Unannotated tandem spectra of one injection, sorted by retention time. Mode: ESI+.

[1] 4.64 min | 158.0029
{"mzs": [125.0026,97.0080,106.9922,78.9976,140.0815], "intensities": [100,40,27,11,7]}

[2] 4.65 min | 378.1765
{"mzs": [213.0979,185.1031,120.0809,166.0861,170.0797,202.1062,256.8951,231.0507,50.9897], "intensities": [100,97,74,51,39,6,5,5,4]}

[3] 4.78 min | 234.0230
{"mzs": [152.0704,110.0602,234.0221,154.0757], "intensities": [100,38,18,12]}

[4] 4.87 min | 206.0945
{"mzs": [189.0738,147.0633,119.0686,146.0598,145.0841,160.0954,118.0654,133.0842,171.0631], "intensities": [100,58,14,13,12,8,7,6,4]}

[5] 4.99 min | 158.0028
{"mzs": [125.0025,97.0079,106.9921,78.9975,83.0496,148.0184,112.1122], "intensities": [100,40,24,11,9,5,5]}

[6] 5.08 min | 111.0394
{"mzs": [88.0047,97.0099,87.0045,106.0150,83.0610,56.9655], "intensities": [100,88,16,7,6,5]}

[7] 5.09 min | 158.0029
{"mzs": [125.0026,97.0080,106.9922,78.9976,148.0183], "intensities": [100,41,24,12,7]}

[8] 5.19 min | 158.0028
{"mzs": [125.0026,97.0080,106.9922,78.9976,148.0183], "intensities": [100,42,24,11,8]}

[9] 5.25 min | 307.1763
{"mzs": [262.1181,220.1077,203.0811,175.0865,132.0810], "intensities": [100,63,40,32,4]}

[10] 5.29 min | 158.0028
{"mzs": [125.0026,97.0080,106.9922,78.9976,148.0183], "intensities": [100,41,25,10,9]}

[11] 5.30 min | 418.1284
{"mzs": [231.0617,418.1282,156.0476,112.0218,130.0321,128.0529,146.0090,114.0374,213.0511,100.0217,86.0606], "intensities": [100,48,26,15,14,14,10,8,7,6,6]}

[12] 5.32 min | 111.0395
{"mzs": [88.0047,97.0099,87.0046,83.0609,106.0153,56.9655,55.0550,78.9996], "intensities": [100,81,18,8,6,5,4,4]}

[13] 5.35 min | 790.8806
{"mzs": [790.8800,317.9616,361.9511,688.8491,515.8427,467.8210,748.8329,497.8322,541.7233,602.9109,55.0186,772.8672,533.8530,299.9507,646.8005,269.9409,313.9297,249.9353,170.0231,285.9349,557.8883,284.9274,188.0344,403.9991,379.9617,231.9246,670.8322,457.8013], "intensities": [100,55,37,29,25,19,14,11,10,8,8,7,7,7,6,6,5,4,4,4,4,4,4,4,3,3,3,3]}

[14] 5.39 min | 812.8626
{"mzs": [812.8624,184.0730,86.0969,124.9999,60.0815,743.7902,70.0658,185.0763,186.0780,673.2314,533.8470,71.0732,84.0816,307.3248,98.9846,69.0707,92.9901,184.0086,445.8537], "intensities": [100,30,13,7,3,3,3,3,3,2,2,2,2,2,2,2,2,2,2]}

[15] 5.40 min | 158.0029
{"mzs": [125.0026,97.0080,106.9922,148.0184,78.9976], "intensities": [100,40,23,9,9]}

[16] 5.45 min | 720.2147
{"mzs": [720.2141,419.1051,578.1402,165.0633,358.0921,500.1628,203.0522,277.0941,184.0732,294.1212,257.0530], "intensities": [100,35,25,20,10,10,9,3,3,2,1]}

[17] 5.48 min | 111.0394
{"mzs": [88.0047,97.0099,87.0046,106.0152,83.0608,99.0136,78.9996,82.0531,68.0501,56.9655], "intensities": [100,94,24,10,9,6,6,6,5,4]}

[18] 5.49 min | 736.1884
{"mzs": [736.1879,594.1131,181.0375,217.0491,661.8287,734.0952,250.0947,84.0808,296.1505,61.0243,164.1717,163.9582,54.9148], "intensities": [100,14,10,2,2,2,1,1,1,1,1,1,1]}

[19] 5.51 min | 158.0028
{"mzs": [125.0026,97.0080,106.9922,78.9976,148.0182], "intensities": [100,40,22,11,9]}

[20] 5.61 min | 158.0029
{"mzs": [125.0026,97.0080,106.9922,78.9975,148.0183], "intensities": [100,43,24,12,10]}

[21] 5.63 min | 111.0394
{"mzs": [88.0047,97.0099,87.0045,83.0611,99.0133,68.0501,106.0150,56.9654,100.0114,55.0550], "intensities": [100,74,21,10,6,6,6,5,4,4]}

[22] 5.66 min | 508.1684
{"mzs": [106.0654,350.1162,160.0425,292.0921,349.1136,114.0374,192.0476,174.0549,114.0010,79.0548,118.0653,72.0450,87.0558,115.0503], "intensities": [100,38,19,17,14,9,8,8,7,5,4,4,4,4]}

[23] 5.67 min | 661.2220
{"mzs": [165.0633,342.1054,661.2216], "intensities": [100,62,28]}

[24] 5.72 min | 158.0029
{"mzs": [125.0025,97.0079,106.9922,148.0182,78.9975,130.0078], "intensities": [100,42,24,12,9,4]}

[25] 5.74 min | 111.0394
{"mzs": [88.0047,97.0099,87.0046,106.0152,83.0608,99.0133,78.9993,100.0115,68.0500], "intensities": [100,93,27,8,7,6,6,5,4]}

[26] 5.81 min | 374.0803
{"mzs": [160.0425,374.0802,114.0375,159.0548,104.0498,243.0428,87.0271,215.0463,200.0369,195.0649,154.0323,197.0375,346.0860,169.0430], "intensities": [100,73,46,25,24,8,7,7,7,5,5,5,5,5]}

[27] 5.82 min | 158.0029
{"mzs": [125.0026,97.0080,106.9922,78.9976,148.0184,130.0078], "intensities": [100,45,23,12,11,4]}

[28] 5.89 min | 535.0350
{"mzs": [535.0344,302.9879,188.0737,201.9617,348.9754,183.9512,301.9796,293.9577,142.0684,278.9881,68.0501,144.0840,319.9916,167.9742,73.0112,200.9541,294.9415], "intensities": [100,56,19,18,17,12,8,6,5,5,5,3,3,3,3,2,2]}

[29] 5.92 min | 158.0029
{"mzs": [125.0026,97.0080,106.9922,148.0183,78.9976,120.0237], "intensities": [100,44,24,11,10,4]}

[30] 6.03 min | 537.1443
{"mzs": [143.0813,520.1702,144.0851,115.0502,160.0423,162.0373,171.0600,145.0863,132.0444], "intensities": [100,32,16,9,9,8,7,6,4]}

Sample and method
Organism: Homo sapiens
Study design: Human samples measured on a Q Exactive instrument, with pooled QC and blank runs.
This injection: method: Q Exactive
Data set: data grenoble-08-06-2020-blabla
Keywords: chu
